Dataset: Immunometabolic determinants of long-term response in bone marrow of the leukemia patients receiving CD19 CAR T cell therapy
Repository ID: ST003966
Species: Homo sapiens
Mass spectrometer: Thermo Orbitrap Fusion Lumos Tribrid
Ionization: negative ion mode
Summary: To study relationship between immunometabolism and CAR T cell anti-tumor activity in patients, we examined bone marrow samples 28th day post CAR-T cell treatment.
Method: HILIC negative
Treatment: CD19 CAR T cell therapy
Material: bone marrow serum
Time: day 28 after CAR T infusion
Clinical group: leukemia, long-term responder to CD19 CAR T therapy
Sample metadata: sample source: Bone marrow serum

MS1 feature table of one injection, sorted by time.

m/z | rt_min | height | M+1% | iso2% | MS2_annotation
178.8442 | 2.54 | 6.4e6 | - | - |
78.9204 | 2.56 | 1.6e6 | - | - |
89.0244 | 2.61 | 3.2e6 | - | - | C3H5O3-
80.9170 | 2.71 | 1.1e7 | - | - |
116.9287 | 2.72 | 7.8e6 | - | - |
113.0245 | 2.72 | 3.5e6 | - | - |
116.9285 | 2.73 | 8.3e6 | - | - |
89.0244 | 2.75 | 3.7e6 | - | - | C3H5O3-
113.0243 | 2.79 | 4.3e6 | - | - |
131.0713 | 2.80 | 1.6e6 | - | - | C6H11O3-
113.0245 | 2.81 | 4.2e6 | - | - |
116.9285 | 2.84 | 6.9e6 | - | - |
89.0244 | 2.86 | 3.8e6 | - | - | C3H5O3-
131.0350 | 2.86 | 2.7e6 | - | - |
87.0087 | 2.86 | 2.7e6 | 4 | - | C3H3O3-
471.2425 | 2.86 | 2.6e6 | 27 | 3 | C24H39O7S-
177.0405 | 2.86 | 1.7e6 | - | - |
113.0243 | 2.89 | 4.0e6 | - | - |
113.0245 | 3.05 | 3.0e6 | - | - |
89.0244 | 3.10 | 3.3e6 | - | - | C3H5O3-
288.9957 | 3.11 | 3.3e6 | - | - |
101.0246 | 3.18 | 3.1e6 | - | - | C4H5O3-
101.0246 | 3.30 | 3.4e6 | - | - | C4H5O3-
89.0244 | 3.34 | 3.1e6 | - | - | C3H5O3-
101.0246 | 3.39 | 3.9e6 | - | - | C4H5O3-
101.0244 | 3.41 | 4.2e6 | - | - | C4H5O3-
107.0502 | 3.44 | 2.9e6 | - | - | C7H7O-
279.1237 | 3.46 | 4.6e7 | - | - | C15H19O5-
117.0557 | 3.48 | 3.7e6 | - | - |
280.1271 | 3.49 | 7.6e6 | 11 | - |
116.9285 | 3.53 | 8.0e6 | - | - |
89.0244 | 3.53 | 2.9e6 | - | - | C3H5O3-
226.9964 | 3.55 | 3.0e6 | - | - | C6H8ClO7-
254.0154 | 3.55 | 1.8e6 | - | - |
116.9285 | 3.60 | 8.8e6 | - | - |
89.0244 | 3.62 | 2.8e6 | - | - | C3H5O3-
93.0346 | 3.68 | 4.5e6 | 7 | - | C6H5O-
151.0401 | 3.69 | 1.3e7 | 9 | 1 | C8H7O3-
116.9285 | 3.70 | 8.7e6 | - | - |
116.9285 | 3.76 | 9.0e6 | 0 | - |
